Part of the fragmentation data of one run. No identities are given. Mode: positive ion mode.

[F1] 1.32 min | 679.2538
337.1050   51% / 338.1076   9% / 365.1363   100% / 366.1397   22%

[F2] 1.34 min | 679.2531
337.1055   51% / 338.1095   10% / 365.1363   100% / 366.1397   26%

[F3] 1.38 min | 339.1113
105.0345   52% / 163.0759   29% / 183.0974   5% / 215.0243   4% / 337.1056   100% / 339.1137   5%

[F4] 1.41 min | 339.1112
105.0347   49% / 163.0743   38% / 181.0804   5% / 337.1047   100% / 339.1112   6%

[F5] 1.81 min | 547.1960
233.0784   13% / 337.1057   100% / 338.1094   21%

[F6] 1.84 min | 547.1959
233.0788   16% / 337.1059   100% / 338.1084   19%

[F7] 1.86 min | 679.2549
337.1064   57% / 338.1077   11% / 365.1369   100% / 366.1410   20%

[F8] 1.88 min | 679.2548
337.1066   51% / 338.1090   11% / 365.1374   100% / 366.1414   23%

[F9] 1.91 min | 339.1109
105.0344   42% / 163.0758   26% / 215.0234   5% / 285.0665   4% / 337.1055   100%

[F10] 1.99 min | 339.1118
105.0345   53% / 149.0585   4% / 163.0753   32% / 197.0130   10% / 215.0232   7% / 217.0349   7% / 235.0515   5% / 337.1054   100%

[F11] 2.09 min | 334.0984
105.0345   27% / 149.0602   100% / 150.0636   12%

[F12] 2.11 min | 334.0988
105.0341   29% / 149.0602   100% / 150.0633   12%

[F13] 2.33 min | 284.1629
105.0336   18% / 114.0677   54% / 153.0645   10% / 154.0744   17% / 177.1391   24% / 197.0139   10% / 215.0233   17% / 219.1508   25% / 221.1645   8% / 237.1596   38% / 249.1605   37% / 265.1566   100% / 266.1566   15% / 267.1715   13%

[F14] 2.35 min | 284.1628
105.0346   17% / 114.0668   52% / 154.0744   17% / 177.1406   14% / 191.1560   8% / 215.0243   10% / 219.1502   20% / 237.1616   22% / 238.1639   10% / 249.1615   33% / 250.1644   9% / 265.1555   100% / 266.1603   26% / 267.1700   18%

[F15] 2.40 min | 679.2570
337.1058   50% / 338.1101   10% / 365.1383   100% / 366.1421   21%

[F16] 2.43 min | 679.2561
337.1069   45% / 338.1106   9% / 365.1380   100% / 366.1411   20%

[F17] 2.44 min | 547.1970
233.0794   15% / 337.1068   100% / 338.1099   19%

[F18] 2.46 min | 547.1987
233.0796   16% / 337.1069   100% / 338.1105   21%

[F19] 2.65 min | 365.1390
217.0770   7% / 305.1596   25% / 306.1620   7% / 363.1656   100% / 365.1411   28%

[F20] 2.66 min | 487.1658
209.0796   41% / 210.0845   7% / 301.0750   100% / 302.0772   18%

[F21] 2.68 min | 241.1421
95.0866   8% / 105.0340   77% / 109.0675   7% / 111.0328   18% / 121.0632   6% / 126.0559   100% / 127.0583   15% / 133.1015   6% / 137.0969   6% / 150.0941   6% / 163.0797   12% / 168.9965   6% / 217.0780   6% / 241.1428   32%

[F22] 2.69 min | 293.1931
81.0704   12% / 102.0923   54% / 105.0352   15% / 121.0651   11% / 123.1175   29% / 128.1090   10% / 145.0502   64% / 150.0787   41% / 176.0578   14% / 191.0806   13% / 193.1404   11% / 197.0152   16% / 202.1080   100% / 215.0244   16%

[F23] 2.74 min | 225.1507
85.0287   4% / 95.0609   8% / 96.0688   19% / 105.0343   6% / 109.0774   15% / 110.0845   5% / 149.0605   5% / 179.1547   31% / 207.1499   100% / 208.1522   14%

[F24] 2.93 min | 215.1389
81.0714   5% / 91.0532   14% / 93.0716   6% / 95.0864   10% / 105.0345   5% / 107.0505   5% / 109.1018   22% / 117.0704   5% / 119.0870   9% / 136.1132   6% / 137.0987   20% / 154.1237   100% / 155.1275   7% / 172.1342   6%

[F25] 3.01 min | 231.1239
83.0875   14% / 105.0353   8% / 156.1751   10% / 166.1599   40% / 171.0320   7% / 175.0302   9% / 184.1707   100% / 185.1747   14% / 187.0279   8% / 193.0357   11% / 194.1546   7% / 195.0350   7% / 213.0471   15% / 215.0251   7%

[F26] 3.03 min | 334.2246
105.0346   25% / 149.0606   100% / 150.0641   10% / 215.1286   28%

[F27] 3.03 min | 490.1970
133.1014   14% / 145.1044   14% / 147.1174   13% / 157.1026   24% / 159.1172   24% / 197.1344   12% / 199.1490   24% / 253.1969   100% / 254.1999   21% / 262.1082   10% / 271.2076   59% / 272.2115   14% / 281.1363   15% / 351.1629   14%

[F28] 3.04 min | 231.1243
72.0829   4% / 83.0860   5% / 91.0534   6% / 95.0526   5% / 95.0889   5% / 105.0336   6% / 106.0396   5% / 107.0894   6% / 150.0640   7% / 156.1746   5% / 166.1599   40% / 184.1711   100% / 185.1746   23% / 215.0222   9%

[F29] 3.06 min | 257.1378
95.0508   27% / 97.0670   20% / 105.0342   40% / 133.0665   37% / 141.0013   25% / 145.0660   33% / 151.0211   25% / 157.0668   43% / 159.0792   23% / 199.1147   100% / 200.1151   27% / 201.1280   55% / 215.0280   41% / 217.0769   32%

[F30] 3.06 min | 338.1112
70.0669   12% / 84.0465   19% / 86.0979   36% / 105.0346   8% / 116.0717   100% / 117.0732   4% / 129.0672   32% / 169.1354   5% / 197.1293   74% / 199.1331   10% / 217.1441   7% / 323.1928   5% / 338.1113   17%

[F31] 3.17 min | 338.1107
70.0661   50% / 79.0567   21% / 86.0985   55% / 105.0357   25% / 114.0668   35% / 116.0710   92% / 121.0654   29% / 129.0701   35% / 197.1329   57% / 302.1530   32% / 319.2038   26% / 320.1589   29% / 323.1972   39% / 338.1111   100%

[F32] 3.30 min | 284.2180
70.0674   100% / 71.0714   4% / 97.0663   5% / 112.0883   36% / 119.0894   5% / 123.0820   6% / 137.0981   4% / 149.0607   7% / 149.0966   5% / 163.1092   5% / 197.0139   6% / 265.1441   11% / 265.1911   5%

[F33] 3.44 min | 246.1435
79.0559   24% / 81.0714   28% / 83.0515   17% / 83.0881   48% / 97.1023   100% / 103.0547   19% / 107.0864   57% / 121.0651   51% / 125.0975   83% / 135.0813   20% / 153.0912   16% / 170.0622   21% / 171.1024   27% / 189.1127   39%

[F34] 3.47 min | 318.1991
73.0306   7% / 89.0611   15% / 99.0440   6% / 105.0354   62% / 106.0379   19% / 133.0869   14% / 149.0604   100% / 150.0642   85% / 151.0677   7% / 167.0350   12% / 167.0737   10% / 240.0862   11% / 252.1963   10% / 270.2080   11%

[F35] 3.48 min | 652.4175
89.0613   33% / 133.0872   58% / 134.0902   4% / 177.1130   23% / 221.1401   6% / 307.1553   5% / 337.1077   100% / 338.1103   21% / 635.3900   11% / 652.4190   7%

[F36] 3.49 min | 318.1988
73.0298   5% / 99.0453   6% / 105.0351   40% / 106.0386   24% / 107.0872   4% / 121.1016   6% / 145.1011   5% / 149.0610   100% / 150.0648   83% / 151.0663   9% / 165.0927   4% / 167.0335   8% / 167.0685   4% / 228.1210   4%

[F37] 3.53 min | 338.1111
73.0312   44% / 80.0565   16% / 89.0620   100% / 102.0696   20% / 107.0864   18% / 121.0661   96% / 121.1003   36% / 133.0867   64% / 135.1184   17% / 145.1010   18% / 163.1124   24% / 245.1411   22% / 336.2177   19% / 338.1117   77%

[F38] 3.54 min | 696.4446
87.0457   5% / 89.0614   52% / 131.0705   6% / 133.0871   100% / 134.0904   7% / 175.0966   6% / 177.1135   40% / 178.1173   5% / 221.1393   12% / 265.1661   5% / 511.2256   4% / 679.4178   24% / 680.4222   10% / 696.4456   20%

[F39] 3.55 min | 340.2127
73.0307   18% / 87.0455   8% / 89.0613   45% / 99.0452   7% / 102.0687   11% / 105.0341   81% / 124.0813   6% / 133.0864   26% / 163.0770   100% / 181.0510   9% / 245.0724   7% / 267.1587   12% / 338.1103   13% / 338.2041   7%

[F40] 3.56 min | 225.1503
91.0578   21% / 99.0454   34% / 107.0876   16% / 109.1006   16% / 119.0872   15% / 121.0669   18% / 123.0816   29% / 133.1020   16% / 135.0818   20% / 149.0988   40% / 151.1120   13% / 189.0441   18% / 189.1292   14% / 207.1393   100%

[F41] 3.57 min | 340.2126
89.0621   6% / 95.0497   6% / 97.0657   6% / 105.0349   100% / 121.0656   12% / 133.0868   7% / 163.0759   91% / 164.0770   6% / 181.0509   6% / 245.0745   6% / 267.1643   6% / 321.2197   12% / 322.2029   6% / 338.1086   14%

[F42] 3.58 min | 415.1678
145.1018   7% / 205.0867   9% / 217.0840   7% / 227.0621   28% / 245.0720   100% / 246.0711   8% / 247.0746   7% / 263.0820   94% / 264.0835   10% / 280.0893   7% / 281.0922   9% / 413.2124   9% / 413.2761   12% / 415.1632   9%

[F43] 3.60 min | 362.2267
73.0302   36% / 80.0565   15% / 89.0618   100% / 102.0693   19% / 105.0349   65% / 121.0669   10% / 124.0816   12% / 133.0870   67% / 163.0766   84% / 164.0793   15% / 177.1139   23% / 189.1143   18% / 342.1737   26% / 360.1865   23%

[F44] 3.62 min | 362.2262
73.0297   36% / 89.0608   72% / 102.0692   14% / 105.0360   65% / 133.0867   49% / 163.0766   100% / 177.1133   14% / 189.1123   16% / 227.1175   14% / 255.1147   22% / 273.1249   28% / 283.1107   17% / 301.1230   14% / 342.1694   16%

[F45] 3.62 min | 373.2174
87.0462   13% / 89.0613   96% / 105.0329   14% / 109.1031   20% / 119.0863   14% / 121.0675   14% / 133.0873   54% / 135.1188   25% / 137.0613   13% / 144.0763   13% / 149.0610   100% / 177.1146   28% / 211.1717   11% / 253.0869   12%

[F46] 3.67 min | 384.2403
58.0469   5% / 73.0309   44% / 80.0564   8% / 87.0450   14% / 89.0616   100% / 102.0693   28% / 109.0667   4% / 124.0816   21% / 133.0867   55% / 137.0604   5% / 146.0988   4% / 177.1125   18% / 178.0714   5% / 365.2513   5%

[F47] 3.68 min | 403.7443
89.0617   100% / 105.0357   22% / 133.0876   89% / 144.0775   20% / 163.0779   25% / 174.0756   20% / 177.1141   60% / 218.1009   21% / 233.0733   33% / 251.0817   54% / 277.0989   37% / 381.1983   44% / 381.7009   20% / 385.2188   25%

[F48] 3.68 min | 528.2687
126.0235   100% / 197.1331   16% / 208.0652   17% / 223.1494   18% / 227.1454   18% / 241.1613   20% / 331.2093   49% / 333.2253   29% / 349.2201   54% / 350.2224   19% / 351.2342   34% / 367.2316   32% / 369.2454   17% / 474.2337   16%

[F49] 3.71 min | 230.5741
77.0407   7% / 95.0512   10% / 105.0352   100% / 106.0391   10% / 149.0613   50% / 150.0645   7% / 160.9928   10% / 179.0034   21% / 197.0141   37% / 215.0251   58% / 216.0287   5%

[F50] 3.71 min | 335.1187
105.0352   83% / 145.0191   8% / 149.0612   19% / 160.9930   7% / 163.0298   20% / 179.0036   20% / 181.0400   14% / 197.0142   35% / 207.0561   14% / 215.0248   57% / 225.0670   9% / 230.0726   100% / 267.0566   31% / 285.0674   48%

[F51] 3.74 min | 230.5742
77.0410   8% / 95.0505   12% / 105.0353   100% / 106.0386   10% / 149.0614   51% / 150.0648   6% / 160.9932   10% / 163.0293   5% / 179.0031   27% / 197.0141   44% / 198.0168   5% / 215.0248   70% / 216.0284   7%

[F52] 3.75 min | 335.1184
105.0351   100% / 145.0189   10% / 149.0607   24% / 160.9922   9% / 163.0293   24% / 179.0034   23% / 181.0403   16% / 197.0143   41% / 207.0558   15% / 215.0246   64% / 225.0670   10% / 230.0725   94% / 267.0564   34% / 285.0671   53%

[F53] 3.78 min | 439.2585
89.0613   32% / 102.0690   6% / 133.0872   27% / 177.1135   13% / 231.1009   6% / 233.0806   100%

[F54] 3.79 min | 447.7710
89.0614   70% / 133.0882   100% / 149.0611   15% / 166.0918   12% / 177.1141   47% / 218.1018   12% / 221.1424   17% / 233.0799   48% / 234.0837   28% / 235.0870   22% / 240.1124   15% / 262.1252   13% / 277.0988   15% / 425.2245   27%

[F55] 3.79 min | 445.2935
89.0613   4% / 133.0874   5% / 233.0806   100% / 234.0840   11%

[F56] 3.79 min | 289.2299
140.1449   100% / 141.1483   7% / 273.1401   12%

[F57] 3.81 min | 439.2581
89.0604   13% / 133.0873   11% / 149.0611   4% / 177.1135   6% / 231.1002   6% / 233.0806   100% / 234.0845   5% / 436.2635   5% / 437.2589   14%

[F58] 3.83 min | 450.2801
73.0306   29% / 80.0566   21% / 87.0452   16% / 89.0617   100% / 102.0693   27% / 111.0757   6% / 124.0833   22% / 133.0868   87% / 135.1191   5% / 145.1026   7% / 146.0954   8% / 177.1123   25% / 233.0811   6% / 293.2117   7%

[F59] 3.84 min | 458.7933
80.0572   11% / 87.0459   15% / 89.0611   99% / 102.0686   21% / 124.0820   20% / 126.0234   19% / 133.0871   100% / 135.1175   9% / 177.1136   34% / 185.1340   10% / 208.0658   15% / 233.0811   33% / 249.1468   9% / 251.1658   13%

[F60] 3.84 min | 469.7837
89.0612   66% / 131.0863   31% / 133.0871   100% / 144.0791   20% / 145.1016   17% / 147.1190   16% / 177.1148   42% / 221.1409   17% / 233.0764   22% / 261.1118   33% / 344.1815   22% / 353.2506   42% / 467.2743   22% / 468.2590   17%

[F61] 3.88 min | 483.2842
89.0612   87% / 102.0699   17% / 124.0823   15% / 133.0871   100% / 177.1139   44% / 221.1403   12% / 227.1444   17% / 317.2302   25% / 335.2393   54% / 336.2427   14% / 345.1494   18% / 353.2504   13% / 410.2735   37% / 428.2852   17%

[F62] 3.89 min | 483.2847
89.0615   100% / 133.0870   97% / 158.0823   23% / 159.1172   27% / 177.1127   48% / 209.1325   23% / 227.1455   24% / 317.2297   43% / 335.2393   90% / 336.2440   22% / 345.1476   30% / 353.2505   26% / 410.2732   70% / 428.2845   22%

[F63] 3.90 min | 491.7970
73.0329   10% / 80.0576   16% / 87.0448   16% / 89.0612   71% / 102.0696   37% / 124.0838   24% / 126.0213   9% / 133.0878   100% / 144.0783   14% / 159.1173   7% / 177.1149   38% / 233.0780   9% / 283.1555   8% / 303.1439   8%

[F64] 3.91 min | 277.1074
91.0565   5% / 105.0374   5% / 105.0724   9% / 109.1038   6% / 117.0720   6% / 119.0744   11% / 120.0826   13% / 130.0686   7% / 149.0993   5% / 211.0753   5% / 214.1608   9% / 232.1738   25% / 233.1755   6% / 277.1080   100%

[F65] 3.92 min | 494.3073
73.0305   17% / 80.0569   18% / 87.0449   16% / 89.0613   97% / 102.0692   36% / 111.0756   8% / 124.0822   27% / 126.0240   20% / 133.0876   100% / 146.0944   9% / 159.1192   6% / 177.1134   28% / 208.0644   8% / 335.2403   10%

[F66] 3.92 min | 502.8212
73.0313   7% / 80.0574   9% / 87.0450   9% / 89.0614   73% / 102.0693   13% / 124.0821   13% / 131.0719   8% / 133.0874   100% / 134.0916   7% / 144.0795   11% / 155.1010   7% / 177.1136   49% / 221.1436   6% / 501.2631   9%

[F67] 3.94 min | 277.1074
93.0701   11% / 105.0713   7% / 107.0504   14% / 107.0861   10% / 117.0701   7% / 119.0757   9% / 120.0812   10% / 121.0668   8% / 123.0820   11% / 131.0003   6% / 133.1023   7% / 214.1617   8% / 232.1707   14% / 277.1080   100%

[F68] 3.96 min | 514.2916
89.0620   46% / 126.0234   70% / 133.0877   59% / 159.1180   20% / 177.1148   21% / 199.1494   22% / 208.0651   23% / 227.1455   22% / 305.1387   31% / 319.2446   22% / 337.2555   53% / 415.3253   27% / 462.2710   100% / 463.2737   22%

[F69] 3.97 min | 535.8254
89.0612   67% / 126.0230   20% / 133.0871   100% / 144.0778   22% / 148.0060   88% / 155.1060   18% / 177.1143   43% / 208.0664   23% / 221.1389   21% / 337.2552   25% / 462.2719   90% / 463.2744   33% / 484.2585   65% / 502.2670   23%

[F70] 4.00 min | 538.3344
73.0310   19% / 80.0559   15% / 87.0461   9% / 89.0615   82% / 102.0690   31% / 124.0828   20% / 133.0872   100% / 146.0954   11% / 148.0054   41% / 155.1020   12% / 177.1139   27% / 337.1083   15% / 484.2526   23% / 535.2960   11%

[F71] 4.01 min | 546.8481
89.0617   32% / 102.0693   8% / 124.0824   6% / 133.0871   39% / 144.0775   7% / 177.1134   18% / 221.1401   5% / 233.0811   15% / 335.2387   6% / 337.1073   100% / 338.1114   15% / 460.2575   7% / 478.2641   6% / 545.2916   7%

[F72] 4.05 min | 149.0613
77.0405   22% / 95.0508   33% / 105.0363   100% / 106.0400   9% / 149.0615   13%

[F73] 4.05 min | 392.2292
133.1032   17% / 143.0869   13% / 145.1023   26% / 147.1189   13% / 157.1031   33% / 159.1180   63% / 171.1190   22% / 183.1183   13% / 197.1347   28% / 199.1492   27% / 253.1974   100% / 254.2020   12% / 271.2090   32% / 392.2280   12%

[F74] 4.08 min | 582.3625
73.0303   8% / 80.0561   9% / 87.0458   9% / 89.0617   61% / 102.0699   26% / 124.0818   22% / 133.0876   100% / 146.0956   10% / 155.1029   8% / 177.1141   33% / 267.1591   17% / 579.3196   9% / 579.3579   17% / 580.3530   8%

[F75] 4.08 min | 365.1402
115.0542   7% / 133.1011   6% / 137.0612   29% / 143.0494   6% / 160.0542   6% / 171.0469   7% / 175.0768   9% / 188.0476   6% / 203.0721   100% / 243.1176   6% / 288.1629   49% / 349.2528   9% / 363.1777   6% / 365.1428   33%

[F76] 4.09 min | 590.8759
89.0615   78% / 102.0687   17% / 107.0513   29% / 133.0515   15% / 133.0875   100% / 144.0792   16% / 177.1136   58% / 221.1414   15% / 283.1724   16% / 307.1718   47% / 349.1833   17% / 570.2491   31% / 588.2626   14% / 589.3163   21%

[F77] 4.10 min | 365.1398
109.0676   7% / 133.1031   8% / 137.0602   42% / 147.0827   8% / 149.0645   8% / 149.0970   9% / 171.0471   7% / 175.0779   13% / 203.0719   100% / 204.0736   7% / 288.1644   57% / 349.2534   11% / 363.1801   21% / 365.1392   49%

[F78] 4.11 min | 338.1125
83.0568   32% / 95.0859   32% / 97.0678   33% / 107.0472   44% / 107.0868   52% / 127.1136   33% / 130.0664   56% / 133.1026   45% / 163.0769   37% / 188.1445   59% / 320.2260   46% / 322.1999   62% / 336.1840   100% / 338.1097   88%

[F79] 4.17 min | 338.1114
109.0667   36% / 121.0661   49% / 125.0674   31% / 133.1041   41% / 135.0815   39% / 151.0757   57% / 161.0985   31% / 171.0842   30% / 215.0211   30% / 318.2111   84% / 335.1884   46% / 336.1889   47% / 336.2206   100% / 338.1099   91%

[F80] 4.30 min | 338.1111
105.0349   11% / 119.0858   8% / 121.1016   8% / 123.0863   10% / 125.0988   13% / 131.0863   10% / 133.1049   8% / 135.0791   9% / 149.0936   6% / 159.1211   10% / 259.1646   6% / 335.1859   46% / 336.1894   100% / 338.1122   18%

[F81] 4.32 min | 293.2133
97.0666   32% / 107.0875   23% / 119.0868   30% / 121.1008   28% / 123.0812   39% / 125.0605   75% / 127.1115   37% / 145.1038   30% / 147.1180   22% / 149.0968   36% / 163.1143   36% / 209.1193   37% / 246.2204   23% / 274.2172   100%

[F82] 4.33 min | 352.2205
153.0917   4% / 197.0814   4% / 211.1463   4% / 260.2035   3% / 288.1987   25% / 289.1977   5% / 316.1940   44% / 317.1969   11% / 333.2069   14% / 334.2051   35% / 335.2097   7% / 336.2169   3% / 350.2042   4% / 352.2193   100%

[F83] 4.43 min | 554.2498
121.1021   1% / 123.0798   1% / 125.0963   1% / 147.1157   1% / 155.1064   1% / 159.1194   1% / 453.3022   1% / 500.2256   1% / 505.1810   1% / 518.2280   2% / 536.2361   7% / 537.2435   3% / 551.3210   1% / 554.2498   100%

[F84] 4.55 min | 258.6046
95.0503   5% / 105.0346   100% / 106.0379   10% / 160.9924   8% / 163.0760   35% / 164.0799   5% / 179.0027   20% / 197.0131   33% / 215.0237   53% / 216.0278   5%

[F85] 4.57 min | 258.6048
105.0345   100% / 106.0381   9% / 160.9918   9% / 163.0767   37% / 164.0798   7% / 179.0027   21% / 197.0127   38% / 211.0298   5% / 215.0235   55% / 216.0296   6% / 233.0337   5%

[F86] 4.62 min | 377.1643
105.0344   23% / 145.0709   9% / 160.9921   10% / 179.0027   21% / 191.0603   10% / 197.0135   41% / 197.0840   24% / 206.0897   14% / 209.0694   11% / 215.0239   64% / 258.1031   100% / 277.0764   9% / 295.0869   48% / 313.0976   30%

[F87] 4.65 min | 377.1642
105.0348   23% / 160.9923   9% / 179.0027   21% / 191.0603   12% / 197.0137   41% / 197.0848   25% / 206.0895   13% / 209.0691   9% / 215.0238   64% / 216.0273   8% / 258.1032   100% / 277.0757   10% / 295.0868   48% / 313.0974   25%

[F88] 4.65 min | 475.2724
105.0344   18% / 117.0918   9% / 163.0763   100% / 164.0794   8% / 239.1292   32% / 281.2280   5% / 299.2383   4%

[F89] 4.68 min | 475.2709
105.0346   18% / 117.0914   9% / 163.0762   100% / 164.0791   8% / 239.1289   32% / 240.1316   4% / 261.1108   9% / 262.1157   4% / 281.2280   7% / 299.2371   5%

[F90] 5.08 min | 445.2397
105.0335   15% / 133.0636   13% / 145.0498   9% / 149.0598   62% / 159.0641   6% / 163.0751   16% / 227.1258   10% / 233.0776   19% / 245.1393   7% / 275.1098   40% / 333.0964   21% / 387.2375   9% / 429.2990   24% / 445.2409   100%

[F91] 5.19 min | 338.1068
107.0853   79% / 109.1030   58% / 121.1003   61% / 131.0844   58% / 145.1002   67% / 147.1168   65% / 149.0582   75% / 149.1313   60% / 159.1171   69% / 161.1318   78% / 173.1313   72% / 257.2237   54% / 281.2242   70% / 282.2298   100%

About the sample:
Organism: Homo sapiens
Mass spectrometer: maXis
Preparation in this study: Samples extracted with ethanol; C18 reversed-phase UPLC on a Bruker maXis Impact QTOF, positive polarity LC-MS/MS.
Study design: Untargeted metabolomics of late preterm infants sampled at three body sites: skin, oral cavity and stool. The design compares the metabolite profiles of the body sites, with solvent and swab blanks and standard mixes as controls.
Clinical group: healthy late preterm infant
Method: C18 RP-UPLC maXis Impact positive mode
Material: feces
Accession: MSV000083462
